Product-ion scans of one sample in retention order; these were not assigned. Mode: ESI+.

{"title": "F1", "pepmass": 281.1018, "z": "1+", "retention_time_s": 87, "mz": [81.0340, 176.0831, 178.0622, 181.0857, 191.0701, 192.0777, 204.0780, 206.0574, 219.0655, 220.0727, 221.0805, 234.0885, 235.0960, 263.0911], "i": [1.000, 0.132, 0.130, 0.151, 0.332, 0.183, 0.357, 0.164, 0.184, 0.256, 0.613, 0.230, 0.221, 0.309]}

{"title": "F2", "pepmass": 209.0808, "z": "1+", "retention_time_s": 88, "mz": [149.0232, 151.0752, 163.0388, 166.0623, 178.0623, 179.0337, 179.0662, 181.0498, 181.0857, 194.0211, 194.0572, 195.0605, 203.9381, 209.0792], "i": [0.132, 0.089, 0.151, 0.337, 1.000, 0.265, 0.097, 0.070, 0.261, 0.086, 0.928, 0.071, 0.057, 0.206]}

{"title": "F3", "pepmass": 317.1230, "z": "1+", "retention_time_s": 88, "mz": [81.0340, 97.0288, 167.0703, 178.0625, 181.0859, 182.0573, 185.0810, 194.0574, 197.0808, 209.0806, 220.0729, 221.0809, 235.0957, 263.0912], "i": [0.126, 0.048, 0.291, 0.209, 0.147, 0.466, 0.110, 0.803, 1.000, 0.244, 0.052, 0.049, 0.162, 0.128]}

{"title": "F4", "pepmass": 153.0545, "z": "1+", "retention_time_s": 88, "mz": [110.0364, 111.0448, 125.0598, 126.0630, 139.0389, 153.0545], "i": [0.347, 0.058, 1.000, 0.045, 0.239, 0.416]}

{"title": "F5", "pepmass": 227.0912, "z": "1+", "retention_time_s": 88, "mz": [137.0599, 139.0755, 152.0468, 155.0703, 163.0388, 166.0625, 167.0703, 168.0740, 178.0625, 179.0667, 181.0859, 183.0652, 195.0652, 209.0809], "i": [0.096, 0.233, 0.106, 0.081, 0.081, 0.233, 1.000, 0.092, 0.813, 0.078, 0.207, 0.097, 0.158, 0.334]}

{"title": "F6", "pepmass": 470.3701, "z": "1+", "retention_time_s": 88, "mz": [96.0811, 114.0916, 131.1180, 209.1651, 226.1912, 227.1754, 244.2021, 322.2490, 339.2751, 340.2592, 357.2863, 452.3590, 453.3432, 470.3706], "i": [0.212, 1.000, 0.186, 0.439, 0.231, 0.910, 0.497, 0.344, 0.141, 0.414, 0.521, 0.190, 0.240, 0.541]}

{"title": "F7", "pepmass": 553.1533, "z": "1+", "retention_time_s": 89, "mz": [64.0634, 245.0420, 246.0444, 331.0998, 553.1498], "i": [0.136, 1.000, 0.075, 0.406, 0.060]}

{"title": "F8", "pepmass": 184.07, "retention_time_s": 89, "mz": [110.0364, 125.0598, 153.0545, 154.0623, 169.0494, 170.0571], "i": [0.049, 0.455, 1.000, 0.346, 0.136, 0.065]}

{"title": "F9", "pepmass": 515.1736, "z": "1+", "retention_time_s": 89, "mz": [113.0211, 169.0470, 185.0426, 187.0578, 192.0397, 206.0542, 207.0625, 243.0851, 289.0916, 315.1042, 331.0998, 369.1164, 485.1276, 515.1735], "i": [0.016, 0.039, 0.035, 0.015, 0.029, 0.028, 0.037, 0.013, 0.028, 0.039, 0.097, 0.130, 0.049, 1.000]}

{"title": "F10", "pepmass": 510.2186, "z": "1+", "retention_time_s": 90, "mz": [69.0341, 71.0497, 83.0496, 85.0288, 129.0546, 153.0544, 170.0574, 185.0807, 186.0839, 277.1068], "i": [0.090, 0.298, 0.047, 0.384, 0.128, 0.215, 0.064, 1.000, 0.065, 0.041]}

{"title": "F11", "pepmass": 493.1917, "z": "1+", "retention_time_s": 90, "mz": [69.0340, 71.0497, 83.0496, 85.0289, 129.0545, 153.0545, 169.0495, 170.0575, 184.0730, 185.0805, 197.0805, 209.0803, 221.0817], "i": [0.113, 0.722, 0.122, 1.000, 0.215, 0.206, 0.365, 0.189, 0.335, 0.625, 0.126, 0.052, 0.050]}

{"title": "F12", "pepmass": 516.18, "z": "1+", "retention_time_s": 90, "mz": [169.0469, 185.0421, 191.0311, 192.0385, 206.0546, 207.0623, 243.0828, 315.1035, 331.1000, 332.1031, 369.1161, 370.1209, 485.1284, 516.1771], "i": [0.119, 0.039, 0.035, 0.103, 0.053, 0.100, 0.037, 0.031, 0.260, 0.111, 0.303, 0.059, 0.110, 1.000]}

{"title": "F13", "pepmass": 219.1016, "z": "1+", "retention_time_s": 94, "mz": [129.0698, 131.0855, 134.9560, 141.0699, 150.9508, 157.0645, 159.0803, 169.0645, 174.0674, 186.0673, 189.0909, 192.9620, 201.0909, 219.1013], "i": [0.127, 0.275, 0.145, 0.172, 0.125, 0.177, 0.269, 0.155, 0.480, 0.137, 1.000, 0.195, 0.393, 0.446]}

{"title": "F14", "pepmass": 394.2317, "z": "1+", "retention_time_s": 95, "mz": [266.1836, 267.1855, 377.2048, 394.2312], "i": [0.277, 0.019, 0.012, 1.000]}

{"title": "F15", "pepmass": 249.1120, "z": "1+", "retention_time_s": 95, "mz": [129.0699, 131.0854, 157.0649, 159.0803, 161.0961, 171.0806, 187.0752, 188.9240, 189.0908, 199.0753, 204.0778, 216.0785, 231.1012, 249.1118], "i": [0.170, 0.337, 0.137, 0.672, 0.207, 0.172, 0.566, 0.137, 0.254, 0.087, 0.343, 0.101, 0.253, 1.000]}

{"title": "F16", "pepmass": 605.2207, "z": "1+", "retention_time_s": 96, "mz": [56.0142, 68.0819, 154.8285, 185.0413, 409.1234, 427.1365, 442.1591, 443.1667, 444.1662, 605.2203], "i": [0.045, 0.059, 0.051, 0.071, 0.057, 0.226, 0.130, 0.869, 0.057, 1.000]}

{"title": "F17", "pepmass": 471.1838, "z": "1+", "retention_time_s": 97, "mz": [65.0409, 95.0104, 113.0212, 114.0913, 185.0415, 201.0368, 227.1750, 234.0861, 235.0923, 259.0781, 277.1042, 440.1639, 441.1716, 471.1833], "i": [0.198, 0.044, 0.149, 0.046, 0.124, 0.047, 0.071, 1.000, 0.177, 0.180, 0.143, 0.050, 0.214, 0.964]}

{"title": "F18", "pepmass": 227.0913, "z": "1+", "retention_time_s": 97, "mz": [55.0185, 73.0289, 114.0916, 123.0439, 140.0466, 155.0701, 167.0040, 181.0492, 181.0833, 182.0528, 209.0805], "i": [0.056, 0.408, 0.057, 0.098, 0.397, 0.358, 0.058, 1.000, 0.048, 0.068, 0.121]}

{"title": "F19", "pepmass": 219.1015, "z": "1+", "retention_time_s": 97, "mz": [131.0852, 134.9562, 141.0699, 150.9510, 157.0102, 157.0646, 159.0066, 159.0802, 169.0643, 174.0673, 189.0908, 192.9621, 201.0908, 219.1014], "i": [0.271, 0.207, 0.195, 0.237, 0.158, 0.172, 0.154, 0.294, 0.149, 0.436, 1.000, 0.292, 0.406, 0.412]}

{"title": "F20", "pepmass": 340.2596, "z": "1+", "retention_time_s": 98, "mz": [69.0704, 96.0811, 113.1074, 114.0915, 209.1646, 210.1679, 226.1918, 227.1749, 322.2485, 323.2521, 340.2593], "i": [0.068, 0.391, 0.188, 0.577, 1.000, 0.083, 0.195, 0.477, 0.793, 0.094, 0.524]}

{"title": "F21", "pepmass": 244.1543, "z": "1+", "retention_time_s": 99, "mz": [85.0652, 113.0599, 114.0915, 115.0948, 132.1019], "i": [0.700, 0.454, 1.000, 0.044, 0.190]}

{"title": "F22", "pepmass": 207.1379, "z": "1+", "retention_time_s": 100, "mz": [67.0547, 95.0858, 105.0698, 107.0858, 119.0858, 121.1012, 123.0805, 147.1165, 149.0959, 161.1323, 165.1275, 184.9691, 189.1274, 207.1378], "i": [0.133, 1.000, 0.143, 0.244, 0.266, 0.162, 0.759, 0.208, 0.521, 0.248, 0.159, 0.234, 0.268, 0.359]}

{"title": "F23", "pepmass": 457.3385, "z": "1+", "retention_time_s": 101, "mz": [96.0810, 114.0914, 115.0950, 131.1178, 209.1644, 226.1907, 227.1750, 228.1591, 244.2018, 327.2278, 340.2583, 357.2844, 439.3269, 440.3122], "i": [0.091, 1.000, 0.041, 0.129, 0.069, 0.051, 0.442, 0.203, 0.175, 0.077, 0.111, 0.075, 0.153, 0.086]}

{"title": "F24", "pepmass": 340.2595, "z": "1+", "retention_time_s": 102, "mz": [69.0704, 96.0810, 97.0649, 113.1074, 114.0914, 209.1645, 210.1677, 226.1911, 227.1749, 228.1592, 322.2484, 340.2589], "i": [0.167, 0.781, 0.041, 0.331, 0.891, 1.000, 0.069, 0.108, 0.514, 0.112, 0.311, 0.619]}

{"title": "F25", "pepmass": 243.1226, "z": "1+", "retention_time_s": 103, "mz": [57.0341, 79.0547, 81.0704, 84.9601, 85.0652, 95.0858, 105.0700, 114.0914, 123.0805, 124.0839, 133.0647, 141.0913, 151.0752], "i": [0.048, 0.119, 0.181, 0.050, 0.041, 0.278, 0.149, 0.086, 1.000, 0.050, 0.050, 0.058, 0.201]}

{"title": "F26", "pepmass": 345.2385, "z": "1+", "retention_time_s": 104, "mz": [63.9049, 63.9086, 96.0811, 114.0915, 115.0757, 132.1018, 137.0596, 227.1753, 228.1592, 229.1632, 245.1858, 327.2272], "i": [0.056, 0.043, 0.077, 1.000, 0.047, 0.155, 0.073, 0.065, 0.610, 0.042, 0.162, 0.245]}

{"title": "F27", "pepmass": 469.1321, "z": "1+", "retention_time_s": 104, "mz": [114.0915, 123.0440, 155.0703, 175.0366, 181.0492, 183.0652, 227.1757, 229.0680, 317.0838, 318.0880, 337.0893, 469.1312], "i": [0.060, 0.064, 0.053, 0.154, 0.171, 0.052, 0.043, 0.062, 0.943, 0.093, 0.085, 1.000]}

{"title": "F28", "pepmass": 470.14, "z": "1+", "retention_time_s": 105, "mz": [114.0914, 175.0365, 181.0494, 209.1642, 227.1751, 228.1591, 229.0681, 317.0840, 318.0870, 322.2499, 337.0895, 340.2580, 357.2862, 470.1348], "i": [0.218, 0.214, 0.220, 0.070, 0.137, 0.064, 0.064, 1.000, 0.230, 0.054, 0.091, 0.075, 0.055, 0.331]}

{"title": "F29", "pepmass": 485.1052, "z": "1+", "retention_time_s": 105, "mz": [52.0387, 114.0916, 158.9965, 177.0067, 185.0125, 219.0170, 282.2218, 317.0848, 397.7990], "i": [0.189, 0.468, 1.000, 0.510, 0.429, 0.258, 0.210, 0.396, 0.205]}

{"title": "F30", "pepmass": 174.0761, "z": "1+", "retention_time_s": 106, "mz": [57.0344, 60.0450, 69.0340, 84.0448, 85.0288, 96.0447, 97.0287, 102.0550, 114.0551, 115.0393, 118.9246, 119.0857, 131.0855, 174.0760], "i": [0.076, 0.462, 0.072, 0.278, 0.064, 0.112, 0.767, 0.073, 0.466, 0.082, 0.038, 0.046, 0.044, 1.000]}

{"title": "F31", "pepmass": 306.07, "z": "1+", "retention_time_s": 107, "mz": [123.0441, 124.0475, 149.0232, 150.0262, 153.0180, 154.0213, 161.0231, 167.0337, 195.0287, 231.0649, 232.0684, 241.0487, 259.0597, 260.0630], "i": [0.698, 0.097, 0.966, 0.136, 1.000, 0.136, 0.101, 0.234, 0.133, 0.825, 0.208, 0.088, 0.304, 0.106]}

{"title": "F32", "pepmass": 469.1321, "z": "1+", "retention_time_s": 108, "mz": [64.0662, 64.0700, 114.0916, 151.0390, 157.0501, 175.0367, 181.0491, 185.0413, 317.0842, 318.0881, 337.0911, 469.1313], "i": [0.201, 0.259, 0.059, 0.056, 0.042, 0.212, 0.138, 0.040, 1.000, 0.046, 0.041, 0.798]}

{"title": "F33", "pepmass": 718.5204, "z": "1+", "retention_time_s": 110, "mz": [63.8047, 718.5199], "i": [0.051, 1.000]}

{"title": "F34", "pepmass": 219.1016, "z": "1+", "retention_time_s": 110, "mz": [131.0853, 134.9563, 141.0696, 150.9509, 157.0647, 159.0804, 169.0649, 174.0674, 175.0749, 186.0670, 189.0908, 192.9617, 201.0907, 219.1012], "i": [0.250, 0.161, 0.141, 0.143, 0.182, 0.280, 0.108, 0.395, 0.166, 0.111, 1.000, 0.259, 0.439, 0.352]}

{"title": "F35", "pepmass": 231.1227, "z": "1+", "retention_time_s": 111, "mz": [55.0549, 57.0342, 69.0704, 83.0860, 84.0892, 93.0702, 111.0806, 129.0909, 139.0753, 157.0858, 175.0964, 231.1218], "i": [0.139, 0.134, 0.142, 1.000, 0.045, 0.051, 0.382, 0.057, 0.062, 0.177, 0.160, 0.054]}

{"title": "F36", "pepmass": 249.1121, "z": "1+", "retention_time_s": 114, "mz": [129.0699, 131.0855, 143.0854, 157.0648, 159.0804, 161.0960, 171.0802, 177.0907, 187.0752, 189.0909, 204.0780, 216.0780, 231.1013, 249.1119], "i": [0.183, 0.291, 0.088, 0.142, 0.692, 0.229, 0.142, 0.125, 0.470, 0.251, 0.274, 0.102, 0.313, 1.000]}

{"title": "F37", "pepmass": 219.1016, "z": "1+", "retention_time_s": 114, "mz": [129.0700, 131.0855, 141.0698, 157.0647, 158.0728, 159.0804, 169.0645, 174.0674, 175.0749, 186.0676, 189.0909, 190.0944, 201.0908, 219.1014], "i": [0.141, 0.259, 0.151, 0.204, 0.072, 0.281, 0.132, 0.487, 0.119, 0.119, 1.000, 0.100, 0.367, 0.432]}

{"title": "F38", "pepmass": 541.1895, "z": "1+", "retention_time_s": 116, "mz": [177.0518, 185.0421, 232.0709, 233.0784, 243.0842, 331.0995, 332.1035, 395.1301, 541.1857], "i": [0.067, 0.084, 0.073, 0.542, 0.086, 1.000, 0.067, 0.181, 0.567]}

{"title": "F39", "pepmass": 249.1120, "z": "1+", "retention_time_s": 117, "mz": [129.0700, 131.0855, 143.0856, 157.0647, 159.0803, 161.0959, 171.0800, 187.0751, 189.0909, 199.0750, 204.0778, 216.0778, 231.1014, 249.1118], "i": [0.192, 0.304, 0.078, 0.133, 0.668, 0.212, 0.131, 0.540, 0.280, 0.083, 0.285, 0.116, 0.246, 1.000]}

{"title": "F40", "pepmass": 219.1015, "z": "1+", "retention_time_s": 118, "mz": [129.0699, 131.0854, 141.0696, 157.0646, 158.0726, 159.0803, 169.0643, 174.0674, 175.0745, 186.0674, 189.0908, 190.0942, 201.0907, 219.1012], "i": [0.139, 0.271, 0.170, 0.179, 0.067, 0.279, 0.125, 0.432, 0.116, 0.113, 1.000, 0.085, 0.398, 0.399]}

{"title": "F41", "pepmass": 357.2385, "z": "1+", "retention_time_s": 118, "mz": [85.0652, 96.0811, 113.0599, 114.0915, 132.1019, 190.1224, 208.1331, 227.1756, 228.1593, 245.1858], "i": [0.232, 0.096, 0.177, 1.000, 0.109, 0.074, 0.201, 0.068, 0.240, 0.085]}

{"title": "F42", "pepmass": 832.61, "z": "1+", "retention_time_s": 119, "mz": [64.9723, 340.3589, 392.7796, 588.4144, 658.0421, 832.6063], "i": [0.053, 0.008, 0.008, 0.011, 0.009, 1.000]}

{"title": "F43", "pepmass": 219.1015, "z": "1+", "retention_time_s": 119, "mz": [129.0699, 131.0855, 141.0697, 157.0647, 159.0804, 169.0645, 174.0674, 175.0731, 186.0674, 189.0908, 190.0942, 201.0908, 202.0942, 219.1014], "i": [0.163, 0.281, 0.187, 0.197, 0.285, 0.137, 0.511, 0.167, 0.139, 1.000, 0.267, 0.411, 0.115, 0.378]}

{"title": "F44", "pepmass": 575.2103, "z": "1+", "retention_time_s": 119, "mz": [137.0595, 175.0756, 187.0753, 189.0904, 201.0903, 205.0439, 219.1020, 351.0321, 368.0724, 369.0399, 382.0522, 384.0652, 433.0919, 575.2101], "i": [0.049, 0.040, 0.033, 0.144, 0.045, 0.038, 0.297, 0.066, 0.068, 0.040, 0.034, 0.070, 0.058, 1.000]}

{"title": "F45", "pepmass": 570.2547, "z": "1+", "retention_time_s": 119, "mz": [189.0912, 219.1014, 220.1043], "i": [0.107, 1.000, 0.087]}

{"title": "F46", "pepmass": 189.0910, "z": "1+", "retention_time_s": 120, "mz": [84.0447, 119.0854, 129.0699, 131.0855, 143.0849, 144.9470, 157.0647, 158.0729, 161.0595, 161.0958, 171.1159, 174.0674, 175.0710, 189.0909], "i": [0.030, 0.024, 0.215, 0.044, 0.027, 0.030, 0.189, 0.043, 0.052, 0.050, 0.035, 0.380, 0.032, 1.000]}

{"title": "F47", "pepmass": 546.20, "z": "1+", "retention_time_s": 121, "mz": [89.0602, 123.1250, 137.0599, 189.0911, 219.1008, 219.8630, 258.7469, 542.4843, 546.2021], "i": [0.377, 0.086, 0.307, 0.159, 0.191, 0.078, 0.083, 0.094, 1.000]}

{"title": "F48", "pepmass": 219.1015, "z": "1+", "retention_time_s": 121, "mz": [129.0698, 131.0856, 141.0698, 157.0647, 159.0803, 169.0646, 170.0721, 174.0675, 175.0750, 186.0674, 189.0909, 190.0941, 201.0909, 219.1015], "i": [0.129, 0.245, 0.142, 0.174, 0.280, 0.136, 0.071, 0.443, 0.109, 0.117, 1.000, 0.087, 0.402, 0.424]}

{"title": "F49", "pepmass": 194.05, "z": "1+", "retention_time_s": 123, "mz": [133.0285, 134.0318, 137.0597, 149.0598, 165.0547, 166.0584, 178.0261, 179.0292, 194.0529], "i": [0.883, 0.124, 0.156, 0.120, 0.173, 0.038, 0.365, 0.060, 1.000]}

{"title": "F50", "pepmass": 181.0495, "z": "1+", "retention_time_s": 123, "mz": [65.0393, 67.0549, 82.0419, 85.0289, 93.0339, 97.0652, 110.0365, 111.0445, 125.0599, 138.0312, 142.0261, 153.0547, 171.0652, 181.0495], "i": [0.110, 0.048, 0.038, 0.091, 0.042, 0.046, 0.071, 0.042, 0.053, 0.043, 0.038, 0.106, 0.220, 1.000]}

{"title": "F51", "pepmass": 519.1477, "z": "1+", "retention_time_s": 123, "mz": [69.0530, 84.9166, 114.0915, 175.0374, 176.0439, 177.0530, 181.0497, 220.0343, 221.0421, 365.0851, 407.0665, 500.1874, 519.1480], "i": [0.023, 0.028, 0.061, 0.028, 0.041, 0.060, 0.059, 0.123, 0.032, 0.264, 0.029, 0.035, 1.000]}

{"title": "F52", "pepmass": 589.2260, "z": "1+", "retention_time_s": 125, "mz": [53.0088, 56.9077, 68.9920, 397.1272, 427.1345, 428.1383, 443.1675, 574.1996, 589.2258], "i": [0.012, 0.015, 0.014, 0.115, 0.015, 0.016, 0.156, 0.030, 1.000]}

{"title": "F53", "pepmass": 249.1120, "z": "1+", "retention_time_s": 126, "mz": [129.0698, 131.0855, 143.0855, 157.0646, 159.0804, 161.0960, 171.0802, 187.0752, 189.0909, 199.0750, 204.0780, 216.0782, 231.1014, 249.1119], "i": [0.184, 0.313, 0.085, 0.169, 0.684, 0.209, 0.158, 0.487, 0.277, 0.077, 0.323, 0.108, 0.196, 1.000]}

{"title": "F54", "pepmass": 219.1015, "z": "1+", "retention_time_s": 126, "mz": [129.0699, 131.0854, 141.0697, 157.0646, 159.0804, 169.0644, 174.0675, 175.0752, 186.0673, 187.0750, 189.0909, 190.0941, 201.0909, 219.1014], "i": [0.175, 0.333, 0.187, 0.219, 0.425, 0.147, 0.456, 0.262, 0.121, 0.134, 1.000, 0.108, 0.407, 0.856]}

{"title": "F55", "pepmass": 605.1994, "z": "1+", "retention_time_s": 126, "mz": [293.2490, 376.9997], "i": [0.912, 1.000]}

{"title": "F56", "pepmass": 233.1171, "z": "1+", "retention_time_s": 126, "mz": [117.0703, 141.0698, 145.0648, 145.1010, 155.0852, 158.0726, 169.0645, 173.0607, 173.0962, 177.0550, 192.0779, 201.0910, 205.0860, 233.1172], "i": [0.101, 0.179, 0.401, 0.149, 0.109, 0.280, 0.147, 0.149, 0.588, 0.107, 0.275, 0.738, 0.136, 1.000]}

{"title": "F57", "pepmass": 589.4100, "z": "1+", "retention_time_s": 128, "mz": [63.9391, 589.4124], "i": [0.019, 1.000]}

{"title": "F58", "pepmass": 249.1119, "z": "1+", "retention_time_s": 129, "mz": [129.0700, 131.0855, 157.0647, 159.0804, 161.0961, 171.0802, 173.0595, 187.0753, 189.0909, 199.0754, 204.0779, 216.0777, 231.1012, 249.1119], "i": [0.234, 0.325, 0.188, 0.760, 0.229, 0.158, 0.089, 0.537, 0.307, 0.110, 0.333, 0.109, 0.229, 1.000]}

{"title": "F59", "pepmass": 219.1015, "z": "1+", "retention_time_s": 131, "mz": [129.0699, 131.0855, 141.0698, 157.0647, 159.0804, 169.0645, 174.0675, 175.0737, 186.0674, 189.0909, 190.0943, 201.0909, 202.0943, 219.1014], "i": [0.169, 0.311, 0.182, 0.196, 0.296, 0.153, 0.518, 0.193, 0.138, 1.000, 0.274, 0.396, 0.121, 0.392]}

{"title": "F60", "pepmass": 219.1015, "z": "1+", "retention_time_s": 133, "mz": [129.0697, 131.0854, 141.0696, 157.0646, 158.0727, 159.0802, 169.0643, 174.0673, 175.0750, 186.0672, 189.0907, 190.0941, 201.0907, 219.1013], "i": [0.130, 0.276, 0.153, 0.189, 0.076, 0.272, 0.134, 0.459, 0.119, 0.126, 1.000, 0.089, 0.403, 0.422]}

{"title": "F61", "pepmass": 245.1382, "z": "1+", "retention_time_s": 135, "mz": [55.0549, 57.0341, 67.0548, 69.0340, 79.0547, 81.0703, 83.0859, 97.1014, 107.0857, 125.0961, 135.0803, 171.1013, 189.1119, 245.1380], "i": [0.242, 0.215, 0.146, 0.077, 0.081, 0.077, 0.354, 1.000, 0.237, 0.983, 0.076, 0.137, 0.205, 0.080]}

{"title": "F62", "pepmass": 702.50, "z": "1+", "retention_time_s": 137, "mz": [701.4932, 702.4962], "i": [1.000, 0.894]}

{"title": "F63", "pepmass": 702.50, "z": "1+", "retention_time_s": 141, "mz": [64.3534, 702.4963], "i": [0.022, 1.000]}

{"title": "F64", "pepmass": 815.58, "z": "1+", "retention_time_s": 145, "mz": [64.0439, 689.6669, 761.6060, 815.5794], "i": [0.066, 0.005, 0.005, 1.000]}

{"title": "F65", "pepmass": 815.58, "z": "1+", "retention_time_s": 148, "mz": [64.0434, 64.0471, 70.9017, 511.3578, 649.2695, 815.5800], "i": [0.072, 0.025, 0.006, 0.007, 0.008, 1.000]}

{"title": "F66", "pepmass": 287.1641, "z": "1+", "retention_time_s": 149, "mz": [83.0496, 95.0858, 121.0649, 155.0855, 159.0800, 163.0753, 171.0802, 173.0960, 175.0755, 185.0959, 187.0753, 201.0909, 269.1534, 287.1638], "i": [0.100, 0.081, 0.300, 0.076, 0.103, 0.157, 0.113, 0.172, 0.107, 0.121, 0.078, 0.155, 0.584, 1.000]}

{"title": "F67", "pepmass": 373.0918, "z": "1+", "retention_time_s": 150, "mz": [131.0491, 146.0360, 147.0439, 149.0232, 149.0596, 162.0309, 163.0388, 177.0195, 177.0545, 178.0265, 178.0620, 179.0337, 180.0372, 355.0811], "i": [0.144, 0.078, 0.069, 0.097, 0.053, 0.096, 0.118, 0.090, 1.000, 0.065, 0.318, 0.853, 0.049, 0.145]}

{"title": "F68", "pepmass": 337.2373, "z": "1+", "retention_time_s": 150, "mz": [64.0911, 93.0703, 95.0858, 107.0857, 109.1013, 121.1012, 149.0959, 177.1274, 189.1275, 257.1896, 271.2050, 283.2050, 301.2159, 319.2256], "i": [0.435, 0.431, 0.521, 0.432, 0.424, 0.521, 0.791, 0.361, 0.402, 0.380, 0.542, 0.787, 1.000, 0.540]}

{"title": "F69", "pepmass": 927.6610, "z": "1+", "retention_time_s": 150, "mz": [927.6603], "i": [1.000]}

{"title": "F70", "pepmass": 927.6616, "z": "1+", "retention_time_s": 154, "mz": [927.6617], "i": [1.000]}

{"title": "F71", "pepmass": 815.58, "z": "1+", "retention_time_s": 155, "mz": [58.9151, 60.0450, 114.0910, 228.7661, 262.2542, 280.2635, 678.5504, 738.0970, 758.5493, 815.5800], "i": [0.005, 0.025, 0.008, 0.006, 0.012, 0.006, 0.006, 0.006, 0.007, 1.000]}

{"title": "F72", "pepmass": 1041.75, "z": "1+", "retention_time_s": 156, "mz": [1040.7451, 1041.7473], "i": [0.839, 1.000]}

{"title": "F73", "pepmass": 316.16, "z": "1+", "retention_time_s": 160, "mz": [155.0854, 156.0888, 171.0801, 197.0959, 211.1114, 253.1585, 254.1620, 271.1689, 272.1723, 316.1621], "i": [0.250, 0.055, 0.073, 0.053, 0.045, 0.120, 0.043, 1.000, 0.369, 0.520]}

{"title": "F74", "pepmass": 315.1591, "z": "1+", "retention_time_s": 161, "mz": [155.0853, 171.0801, 211.1121, 253.1581, 271.1689, 272.1721, 315.1587], "i": [0.154, 0.048, 0.033, 0.080, 0.771, 0.086, 1.000]}

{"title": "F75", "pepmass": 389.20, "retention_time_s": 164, "mz": [96.0809, 114.0914, 151.0751, 176.0829, 177.0907, 178.0940, 181.0855, 195.1012, 207.1012], "i": [0.045, 0.431, 0.099, 0.097, 1.000, 0.059, 0.132, 0.146, 0.485]}

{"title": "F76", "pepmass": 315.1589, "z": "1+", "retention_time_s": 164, "mz": [95.0859, 155.0858, 169.1010, 171.0809, 183.0811, 185.0963, 197.0961, 211.1121, 227.1425, 253.1590, 269.1543, 271.1696, 272.1720, 315.1593], "i": [0.042, 0.155, 0.032, 0.035, 0.030, 0.032, 0.044, 0.037, 0.038, 0.094, 0.042, 0.708, 0.073, 1.000]}

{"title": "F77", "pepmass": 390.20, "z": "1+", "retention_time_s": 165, "mz": [114.0915, 149.0232, 151.0752, 176.0829, 177.0909, 178.0942, 181.0858, 195.1015, 207.1014, 208.1046], "i": [0.307, 0.177, 0.121, 0.114, 1.000, 0.184, 0.148, 0.141, 0.526, 0.107]}

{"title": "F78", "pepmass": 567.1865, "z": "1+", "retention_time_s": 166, "mz": [114.0914, 153.0543, 165.0545, 168.0777, 177.0544, 178.0619, 203.0699, 265.0855, 272.0673, 285.0753, 293.0801, 301.0702, 325.1067, 343.1173], "i": [0.428, 1.000, 0.198, 0.314, 0.278, 0.415, 0.267, 0.183, 0.172, 0.188, 0.298, 0.758, 0.714, 0.159]}

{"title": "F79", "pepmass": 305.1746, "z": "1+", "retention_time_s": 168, "mz": [131.0855, 143.0851, 155.0851, 157.1008, 171.0803, 181.1009, 185.0959, 199.1115, 214.1352, 227.1069, 241.1584, 269.1537, 287.1636, 305.1756], "i": [0.324, 0.172, 0.193, 0.338, 0.179, 0.110, 0.278, 0.516, 0.129, 0.140, 0.118, 0.188, 1.000, 0.750]}

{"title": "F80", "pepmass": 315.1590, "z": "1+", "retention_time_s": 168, "mz": [64.0308, 69.0704, 155.0851, 157.1011, 173.0956, 185.0961, 201.0906, 213.1633, 227.1059, 241.1583, 269.1532, 271.1687, 297.1476, 315.1585], "i": [0.106, 0.109, 0.053, 0.052, 0.079, 0.137, 0.073, 0.036, 0.031, 0.062, 0.113, 0.189, 0.034, 1.000]}

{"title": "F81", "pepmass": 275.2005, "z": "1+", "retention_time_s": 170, "mz": [93.0702, 95.0856, 105.0699, 107.0856, 119.0854, 121.1010, 133.1010, 145.1006, 147.1165, 149.0960, 215.1427, 229.1228, 260.0316, 275.1998], "i": [0.361, 0.458, 0.851, 0.319, 0.793, 0.388, 0.920, 0.355, 0.922, 0.338, 0.389, 0.533, 0.394, 1.000]}

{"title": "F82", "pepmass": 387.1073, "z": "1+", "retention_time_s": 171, "mz": [103.0544, 118.0412, 131.0490, 132.0575, 148.0515, 160.0516, 173.0594, 176.0464, 177.0542, 178.0621, 179.0336, 191.0699, 192.0774, 369.0957], "i": [0.085, 0.054, 0.282, 0.050, 0.054, 0.061, 0.064, 0.123, 0.104, 0.100, 0.247, 1.000, 0.368, 0.057]}

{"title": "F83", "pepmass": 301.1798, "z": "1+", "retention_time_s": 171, "mz": [95.0856, 107.0855, 109.1012, 117.0698, 119.0852, 121.0648, 121.1010, 133.1009, 135.0801, 137.0956, 157.1008, 163.0750, 187.1117, 301.1792], "i": [0.086, 0.093, 0.117, 0.055, 0.063, 0.910, 0.055, 0.073, 0.140, 0.069, 0.061, 0.529, 0.060, 1.000]}

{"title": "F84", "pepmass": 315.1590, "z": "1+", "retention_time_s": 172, "mz": [155.0854, 169.1010, 171.0802, 173.0960, 185.0955, 197.0953, 211.1116, 223.1478, 251.1427, 253.1582, 269.1535, 271.1688, 272.1724, 315.1585], "i": [0.037, 0.030, 0.050, 0.034, 0.031, 0.025, 0.027, 0.114, 0.025, 0.131, 0.030, 0.387, 0.039, 1.000]}

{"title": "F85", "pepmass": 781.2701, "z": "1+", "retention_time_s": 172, "mz": [132.0570, 147.0438, 153.0545, 165.0912, 175.0752, 177.0545, 187.0751, 203.0701, 205.0854, 233.0810, 235.0961, 301.0702, 399.1428, 411.1446], "i": [0.236, 0.241, 0.215, 0.159, 0.511, 0.150, 0.619, 0.351, 1.000, 0.392, 0.252, 0.485, 0.307, 0.193]}

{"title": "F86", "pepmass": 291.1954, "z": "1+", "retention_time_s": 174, "mz": [79.0546, 81.0702, 93.0698, 95.0857, 105.0700, 107.0854, 109.0649, 119.0857, 135.0801, 145.1011, 149.0958, 159.0805, 273.1844, 291.1950], "i": [0.342, 0.670, 0.454, 0.359, 0.422, 0.492, 0.372, 0.526, 1.000, 0.378, 0.406, 0.315, 0.357, 0.767]}

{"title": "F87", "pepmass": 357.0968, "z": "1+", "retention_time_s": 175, "mz": [72.0813, 105.0699, 114.0913, 131.0490, 133.0645, 146.0360, 147.0438, 148.0515, 149.0230, 161.0593, 162.0670, 179.0335, 327.0852, 339.0861], "i": [0.084, 0.048, 0.044, 0.041, 0.066, 0.107, 0.110, 0.053, 0.085, 1.000, 0.229, 0.423, 0.046, 0.133]}

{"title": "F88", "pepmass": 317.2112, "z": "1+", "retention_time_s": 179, "mz": [95.0859, 105.0700, 107.0857, 121.1013, 161.0957, 183.1166, 185.1323, 187.1117, 199.1115, 213.1270, 253.1945, 281.1895, 299.2000, 317.2100], "i": [0.233, 0.233, 0.234, 0.244, 0.316, 0.266, 0.277, 0.362, 0.241, 0.425, 0.268, 0.228, 0.851, 1.000]}

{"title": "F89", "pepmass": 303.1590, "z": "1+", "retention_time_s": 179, "mz": [95.0859, 121.0647, 161.0959, 171.0802, 187.0748, 197.0959, 201.0909, 209.0955, 225.1271, 239.1428, 255.1377, 257.1533, 267.1377, 303.1590], "i": [0.208, 0.184, 0.251, 0.283, 0.197, 0.231, 0.170, 0.183, 0.226, 1.000, 0.215, 0.250, 0.332, 0.303]}

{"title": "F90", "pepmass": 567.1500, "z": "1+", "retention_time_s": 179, "mz": [133.0282, 147.0439, 153.0545, 163.0388, 165.0545, 168.0780, 177.0183, 177.0544, 178.0622, 179.0337, 179.0696, 193.0495, 219.0288, 353.0656], "i": [0.250, 1.000, 0.380, 0.292, 0.313, 0.283, 0.252, 0.790, 0.616, 0.516, 0.204, 0.343, 0.687, 0.243]}

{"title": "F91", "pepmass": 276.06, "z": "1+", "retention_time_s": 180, "mz": [260.0311, 261.0344, 276.0578], "i": [1.000, 0.256, 0.314]}

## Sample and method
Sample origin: Euphorbiaceae
Instrument: Q-Exactive Plus
Preparation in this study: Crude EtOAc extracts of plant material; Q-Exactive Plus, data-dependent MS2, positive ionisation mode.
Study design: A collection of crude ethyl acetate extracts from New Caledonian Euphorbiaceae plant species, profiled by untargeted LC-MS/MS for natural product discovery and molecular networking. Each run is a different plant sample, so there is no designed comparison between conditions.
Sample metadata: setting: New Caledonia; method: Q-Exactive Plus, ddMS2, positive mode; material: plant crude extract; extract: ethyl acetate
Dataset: New Caledonian Euphorbiaceae part1
